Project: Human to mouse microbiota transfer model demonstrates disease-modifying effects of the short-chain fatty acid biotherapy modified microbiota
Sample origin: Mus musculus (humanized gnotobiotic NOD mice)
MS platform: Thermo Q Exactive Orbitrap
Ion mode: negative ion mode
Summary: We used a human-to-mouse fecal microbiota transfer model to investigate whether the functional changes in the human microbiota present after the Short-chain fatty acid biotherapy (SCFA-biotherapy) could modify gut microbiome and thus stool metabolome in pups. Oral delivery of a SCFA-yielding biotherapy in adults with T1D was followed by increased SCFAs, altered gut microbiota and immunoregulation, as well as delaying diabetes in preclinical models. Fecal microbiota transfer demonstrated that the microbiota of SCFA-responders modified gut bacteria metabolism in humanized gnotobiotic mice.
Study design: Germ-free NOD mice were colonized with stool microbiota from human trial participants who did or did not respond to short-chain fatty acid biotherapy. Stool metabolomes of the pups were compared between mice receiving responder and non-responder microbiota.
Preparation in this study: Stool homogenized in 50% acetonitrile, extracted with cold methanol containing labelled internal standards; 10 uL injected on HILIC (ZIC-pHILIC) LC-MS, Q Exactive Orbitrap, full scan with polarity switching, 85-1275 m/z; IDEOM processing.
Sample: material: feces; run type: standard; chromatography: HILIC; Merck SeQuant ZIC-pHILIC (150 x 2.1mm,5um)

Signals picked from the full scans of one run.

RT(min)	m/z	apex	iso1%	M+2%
27.12	128.0101	3.0e4	-	-
27.14	356.1712	1.3e5	-	-
27.14	112.0039	9.6e4	-	-
27.14	134.8946	8.8e4	-	-
27.14	127.0148	8.5e4	-	-
27.14	156.9083	7.1e4	-	-
27.14	233.9241	6.3e4	-	-
27.14	192.1154	6.0e4	-	-
27.14	391.9076	5.9e4	-	-
27.14	197.8080	5.6e4	-	-
27.14	329.1535	5.3e4	-	-
27.14	130.0508	5.0e4	-	-
27.14	87.0086	4.9e4	-	-
27.14	85.0042	4.5e4	-	-
27.14	90.0195	4.3e4	-	-
27.14	178.9982	4.1e4	-	-
27.14	295.9201	4.0e4	-	-
27.14	342.1342	3.9e4	-	-
27.14	214.9140	3.5e4	-	-
27.14	112.0152	3.5e4	-	-
27.14	94.9250	3.1e4	-	-
27.15	128.0353	1.2e5	-	-
27.15	160.8420	1.2e5	-	-
27.15	209.9339	1.2e5	-	-
27.15	174.9544	1.2e5	-	-
27.15	126.0559	1.2e5	-	-
27.15	129.0305	1.1e5	-	-
27.15	237.9494	1.1e5	-	-
27.15	118.9516	1.1e5	-	-
27.15	153.0305	9.9e4	-	-
27.15	377.1368	9.7e4	-	-
27.15	102.0196	9.5e4	-	-
27.15	292.8913	9.0e4	-	-
27.15	130.9572	8.8e4	-	-
27.15	396.0198	7.4e4	-	-
27.15	116.0353	7.2e4	-	-
27.15	364.8888	6.8e4	-	-
27.15	234.9323	6.4e4	-	-
27.15	180.0414	6.2e4	-	-
27.15	287.9115	5.9e4	-	-
27.15	109.0042	5.5e4	-	-
27.15	195.8110	4.9e4	-	-
27.15	234.9212	4.8e4	-	-
27.15	88.0039	4.4e4	-	-
27.15	224.1656	4.3e4	-	-
27.15	177.0417	4.2e4	-	-
27.15	212.9280	4.0e4	-	-
27.15	172.0283	3.9e4	-	-
27.15	194.0569	3.6e4	-	-
27.15	242.1762	2.8e4	-	-
27.17	119.0250	1.3e5	-	-
27.17	412.8735	1.3e5	-	-
27.17	187.8610	1.3e5	-	-
27.17	86.0246	1.2e5	-	-
27.17	209.9488	1.1e5	-	-
27.17	115.0147	1.1e5	-	-
27.17	127.9781	1.1e5	-	-
27.17	143.0460	1.1e5	-	-
27.17	112.0403	1.1e5	-	-
27.17	168.0414	1.0e5	-	-
27.17	189.8581	9.5e4	-	-
27.17	414.8723	9.4e4	-	-
27.17	110.0247	9.3e4	-	-
27.17	89.0244	8.9e4	-	-
27.17	215.0422	7.7e4	-	-
27.17	122.0247	7.5e4	-	-
27.17	135.0199	7.1e4	-	-
27.17	165.0413	6.8e4	-	-
27.17	170.0570	6.7e4	-	-
27.17	96.0453	6.7e4	-	-
27.17	133.0868	6.4e4	-	-
27.17	117.0304	6.0e4	-	-
27.17	152.9710	6.0e4	-	-
27.17	188.9655	5.7e4	-	-
27.17	154.0258	5.6e4	-	-
27.17	128.0465	5.3e4	-	-
27.17	157.0616	5.2e4	-	-
27.17	124.0403	5.2e4	-	-
27.17	171.0775	5.0e4	-	-
27.17	118.0509	4.4e4	-	-
27.17	244.9608	4.4e4	-	-
27.17	211.9311	4.4e4	-	-
27.17	152.9393	4.3e4	-	-
27.17	112.0515	4.1e4	-	-
27.17	140.9336	3.7e4	-	-
27.17	238.1086	3.6e4	-	-
27.17	188.0311	3.5e4	-	-
27.17	203.0428	3.3e4	-	-
27.17	131.0461	3.3e4	-	-
27.19	101.0355	1.3e5	-	-
27.19	150.0309	1.2e5	-	-
27.19	127.9480	1.2e5	-	-
27.19	277.1445	1.2e5	-	-
27.19	176.9292	1.1e5	-	-
27.19	98.0610	1.1e5	-	-
27.19	137.0468	1.0e5	-	-
27.19	182.0571	1.0e5	-	-
27.19	98.0358	9.5e4	-	-
27.19	141.0669	9.4e4	-	-
27.19	214.9263	9.1e4	-	-
27.19	199.0473	9.1e4	-	-
27.19	246.0572	8.9e4	-	-
27.19	271.0609	8.2e4	-	-
27.19	185.1546	8.0e4	-	-
27.19	178.0621	8.0e4	-	-
27.19	310.9018	7.8e4	-	-
27.19	101.0243	7.5e4	-	-
27.19	155.9468	7.3e4	-	-
27.19	416.9863	7.0e4	-	-
27.19	94.0297	6.9e4	-	-
27.19	156.0414	6.6e4	-	-
27.19	153.0669	6.6e4	-	-
27.19	126.0196	6.4e4	-	-
27.19	191.0574	6.2e4	-	-
27.19	338.8940	6.2e4	-	-
27.19	396.8646	5.9e4	-	-
27.19	329.9237	5.7e4	-	-
27.19	149.0356	5.6e4	-	-
27.19	129.0669	5.5e4	-	-
27.19	313.2387	4.9e4	-	-
27.19	108.0453	4.5e4	-	-
27.19	196.0727	4.4e4	-	-
27.19	114.0308	4.4e4	-	-
27.19	372.2217	4.0e4	-	-
27.19	115.0036	3.9e4	-	-
27.19	132.0303	3.8e4	-	-
27.19	229.0581	3.5e4	-	-
27.19	139.0070	3.3e4	-	-
27.20	358.8800	1.2e5	-	-
27.20	117.0195	1.1e5	-	-
27.20	129.0556	1.0e5	-	-
27.20	179.0574	1.0e5	-	-
27.20	275.9351	1.0e5	-	-
27.20	309.1225	8.1e4	-	-
27.20	178.9629	8.0e4	-	-
27.20	253.8834	7.6e4	-	-
27.20	117.0920	7.4e4	-	-
27.20	116.0716	6.9e4	-	-
27.20	255.8814	6.4e4	-	-
27.20	436.8573	5.8e4	-	-
27.20	176.0465	5.2e4	-	-
27.20	182.0933	4.8e4	-	-
27.20	168.9806	4.6e4	-	-
27.20	297.9172	4.6e4	-	-
27.20	87.0198	4.3e4	-	-
27.20	172.1423	4.3e4	-	-
27.20	104.0353	3.9e4	-	-
27.20	141.0920	3.8e4	-	-
27.20	143.0353	3.5e4	-	-
27.22	125.0719	1.2e5	-	-
27.22	151.0512	1.2e5	-	-
27.22	94.9702	1.2e5	-	-
27.22	164.8998	9.3e4	-	-
27.22	277.9313	9.1e4	-	-
27.22	232.9364	8.8e4	-	-
27.22	138.9704	8.5e4	-	-
27.22	272.8829	8.3e4	-	-
27.22	135.0563	6.2e4	-	-
27.22	165.0668	5.9e4	-	-
27.22	174.9470	5.4e4	-	-
27.22	288.0577	5.3e4	-	-
27.22	164.0829	5.2e4	-	-
27.22	114.0559	4.9e4	-	-
27.22	169.0617	4.6e4	-	-
27.22	314.8852	4.3e4	-	-
27.22	392.8620	4.0e4	-	-
27.22	127.0399	3.8e4	-	-
27.23	154.9597	1.2e5	-	-
27.23	127.0875	1.0e5	-	-
27.23	193.0730	9.0e4	-	-
27.23	137.0719	8.6e4	-	-
27.23	152.0716	6.3e4	-	-
27.23	100.9990	6.1e4	-	-
27.23	199.9540	5.1e4	-	-
27.25	161.0468	1.4e5	-	-
27.25	120.0201	1.1e5	-	-
27.25	135.0311	1.1e5	-	-
27.25	93.0092	1.0e5	-	-
27.25	146.0359	1.0e5	-	-
27.25	173.0466	9.4e4	-	-
27.25	104.0253	9.4e4	-	-
27.25	94.0046	8.0e4	-	-
27.25	248.0795	7.9e4	-	-
27.25	119.0353	6.2e4	-	-
27.25	123.0312	5.9e4	-	-
27.25	190.0733	5.6e4	-	-
27.25	132.0203	4.1e4	-	-
27.25	190.0625	3.9e4	-	-
27.25	181.0731	3.7e4	-	-
27.26	280.9030	1.2e5	-	-
27.26	100.0403	1.0e5	-	-
27.26	189.0781	9.7e4	-	-
27.26	197.9579	8.7e4	-	-
27.26	133.0406	7.2e4	-	-
27.26	130.0872	7.1e4	-	-
27.26	287.2225	6.6e4	-	-
27.26	205.0730	6.3e4	-	-
27.26	241.1809	5.8e4	-	-
27.26	194.8557	5.8e4	-	-
27.26	156.0666	3.9e4	-	-
27.28	176.9359	1.0e5	-	-
27.28	123.9887	9.5e4	-	-
27.28	104.9999	8.2e4	-	-
27.28	194.9524	6.2e4	-	-
27.28	307.0851	5.4e4	-	-
27.28	624.5169	5.4e4	-	-
27.28	315.2541	4.9e4	-	-
27.28	221.8744	4.4e4	-	-
27.28	211.7859	4.0e4	-	-
27.29	138.9875	1.2e5	-	-
27.29	220.9363	1.0e5	-	-
27.29	286.2147	7.8e4	-	-
27.29	118.9419	3.7e4	-	-
27.31	185.1057	1.1e5	-	-
27.31	157.0869	6.6e4	-	-
27.31	117.0556	6.6e4	-	-
27.31	320.8951	6.2e4	-	-
27.31	196.8529	6.2e4	-	-
27.31	128.0716	5.8e4	-	-
27.31	100.9885	3.9e4	-	-
27.32	172.0626	7.9e4	-	-
27.32	91.0399	5.9e4	-	-
27.32	134.8946	5.8e4	-	-
27.32	149.0544	3.8e4	-	-
27.34	334.0286	7.3e4	-	-
27.34	549.3015	7.0e4	-	-
27.34	123.9463	5.1e4	-	-
27.36	135.0449	7.0e4	-	-
27.37	115.0399	1.3e5	-	-
27.37	132.8677	1.2e5	-	-
27.37	538.2899	1.1e5	-	-
27.37	87.0450	1.1e5	-	-
27.37	385.2340	8.9e4	-	-
27.37	213.7838	8.5e4	-	-
27.37	116.0252	8.1e4	-	-
27.37	180.0778	7.9e4	-	-
27.37	90.0095	7.6e4	-	-
27.39	209.1546	1.4e5	-	-
27.39	171.0669	1.3e5	-	-
27.39	496.3032	1.2e5	-	-
27.39	155.0826	9.0e4	-	-
27.39	140.0716	8.4e4	-	-
27.39	168.0572	6.4e4	-	-
27.40	290.1759	1.2e5	-	-
27.40	494.8683	1.2e5	-	-
27.40	301.2386	1.1e5	-	-
27.40	251.1651	9.6e4	-	-
27.40	312.0105	8.1e4	-	-
27.42	147.0675	1.1e5	-	-
27.42	253.1444	1.1e5	-	-
27.42	236.1643	1.0e5	-	-
27.42	204.9129	8.1e4	-	-
27.42	213.9638	7.9e4	-	-
27.42	92.0653	6.6e4	-	-
27.42	225.1243	6.6e4	-	-
27.43	150.0017	1.3e5	-	-
27.43	212.0751	1.2e5	-	-
27.43	223.1339	1.1e5	-	-
27.43	271.1663	1.1e5	-	-
27.43	241.1917	1.1e5	-	-
27.43	213.1605	1.0e5	-	-
27.45	253.2173	1.4e5	-	-
27.45	355.1875	1.1e5	-	-
27.45	341.2803	1.1e5	-	-
27.45	135.9450	9.6e4	-	-
27.45	248.9732	9.4e4	-	-
27.46	238.1277	1.2e5	-	-
27.46	391.2962	1.2e5	-	-
27.46	100.9821	1.0e5	-	-
27.46	289.1599	8.5e4	-	-
27.46	157.0868	7.9e4	-	-
27.48	497.3330	1.1e5	-	-
27.48	171.8314	9.6e4	-	-
27.48	143.0825	8.8e4	-	-
27.48	265.1195	7.9e4	-	-
27.48	210.1501	6.7e4	-	-
27.49	251.1482	9.0e4	-	-
27.51	496.3275	1.3e5	-	-
27.51	283.2519	1.3e5	-	-
27.51	171.1026	1.0e5	-	-
27.51	194.0822	8.9e4	-	-
27.51	152.0715	8.8e4	-	-
27.51	255.1836	8.5e4	-	-
27.51	155.0827	7.1e4	-	-
27.52	266.1512	1.2e5	-	-
27.52	170.1186	1.2e5	-	-
27.52	361.2134	8.0e4	-	-
27.54	153.0375	1.4e5	-	-
27.54	225.1840	1.3e5	-	-
27.54	103.0147	9.8e4	-	-
27.55	965.6626	1.2e5	-	-
27.57	255.2108	1.2e5	-	-
27.57	97.0405	9.2e4	-	-
27.57	164.0353	8.1e4	-	-
27.59	115.0399	8.4e4	-	-
27.62	118.0089	7.6e4	-	-
27.62	113.0354	6.9e4	-	-
27.62	491.3092	6.5e4	-	-
27.63	134.0360	8.6e4	-	-
27.63	223.1337	6.2e4	-	-
27.63	249.1494	5.5e4	-	-
27.65	232.0436	1.1e5	-	-
27.65	221.1655	6.5e4	-	-
27.66	290.0292	7.1e4	-	-
27.66	142.0509	5.5e4	-	-
27.68	481.3321	5.6e4	-	-
27.69	397.2259	6.9e4	-	-
27.71	341.2807	5.5e4	-	-
27.72	283.2520	8.9e4	-	-
27.72	238.1086	7.8e4	-	-
27.72	128.0351	5.4e4	-	-
27.74	783.4588	1.2e5	-	-
27.74	966.6638	1.0e5	-	-
27.74	171.0666	8.0e4	-	-
27.75	473.2803	6.8e4	-	-
27.75	242.2206	6.8e4	-	-
27.77	91.0300	1.4e5	-	-
27.77	111.0562	1.1e5	-	-
27.77	845.4604	1.0e5	-	-
27.77	301.2385	6.0e4	-	-
27.79	135.0451	6.5e4	-	-
27.82	164.0352	7.4e4	-	-
27.82	100.9881	4.2e4	-	-
27.83	496.3019	1.3e5	-	-
27.83	152.0716	6.6e4	-	-
27.83	117.0192	5.9e4	-	-
27.85	157.0508	7.2e4	-	-
27.86	397.2259	8.2e4	-	-
27.86	159.0668	5.5e4	-	-
27.86	222.0768	4.2e4	-	-
27.86	101.0243	4.2e4	-	-
27.88	118.9419	8.8e4	-	-
27.88	310.1771	5.5e4	-	-
27.91	164.8997	6.5e4	-	-
27.92	451.4125	4.7e4	-	-
27.92	253.1445	4.7e4	-	-
27.92	784.4589	4.5e4	-	-
27.94	451.2631	1.0e5	-	-
27.94	867.4424	4.6e4	-	-
27.96	557.2923	7.7e4	-	-
27.96	135.0450	4.6e4	-	-
27.97	378.8854	5.4e4	-	-
27.97	170.0280	5.3e4	-	-
27.97	903.6629	5.3e4	-	-
27.97	615.2381	4.3e4	-	-
27.97	117.0556	3.9e4	-	-
27.99	287.1617	6.3e4	-	-
27.99	119.0501	6.0e4	-	-
27.99	100.9887	5.2e4	-	-
27.99	140.9654	3.9e4	-	-
27.99	158.9344	3.6e4	-	-
28.00	102.0559	4.9e4	-	-
28.00	182.0094	4.4e4	-	-
28.00	101.9889	3.8e4	-	-
28.02	350.8698	1.1e5	-	-
28.02	262.9071	9.3e4	-	-
28.02	105.9358	7.2e4	-	-
28.02	417.9747	6.3e4	-	-
28.02	484.8489	5.5e4	-	-
28.02	456.8338	3.9e4	-	-
28.02	154.9422	3.8e4	-	-
28.03	394.8508	6.7e4	-	-
28.03	805.4420	6.3e4	-	-
28.05	95.9855	5.4e4	-	-
28.06	244.9056	1.3e5	-	-
28.06	434.8431	4.9e4	-	-
28.06	473.2801	4.7e4	-	-
28.08	966.6653	6.0e4	-	-
28.08	101.0242	3.9e4	-	-
28.08	601.2569	3.9e4	-	-
28.09	579.2753	8.5e4	-	-
28.09	157.0868	4.9e4	-	-
28.09	142.9171	4.7e4	-	-
28.09	85.9994	3.9e4	-	-
28.11	148.0514	7.1e4	-	-
28.11	255.2057	6.4e4	-	-
28.11	140.0716	4.4e4	-	-
28.11	743.5029	4.4e4	-	-
28.11	130.0871	3.6e4	-	-
28.11	120.3242	3.3e4	-	-
28.12	101.9889	4.0e4	-	-
28.14	131.0357	6.9e4	-	-
28.14	120.0453	6.0e4	-	-
28.14	87.8558	3.2e4	-	-
28.15	117.0192	5.7e4	-	-
28.15	256.2504	4.1e4	-	-
28.15	118.0089	4.1e4	-	-
28.17	212.8348	6.3e4	-	-
28.19	557.2927	8.4e4	-	-
28.19	271.0612	7.3e4	-	-
28.19	382.2063	6.7e4	-	-
28.19	517.2738	6.1e4	-	-
28.19	721.4606	5.3e4	-	-
28.19	222.0771	4.4e4	-	-
28.20	132.0566	1.2e5	-	-
28.20	163.0512	9.3e4	-	-
28.20	120.0566	6.8e4	-	-
28.20	266.1512	6.3e4	-	-
28.20	619.2928	5.9e4	-	-
28.20	118.9419	5.3e4	-	-
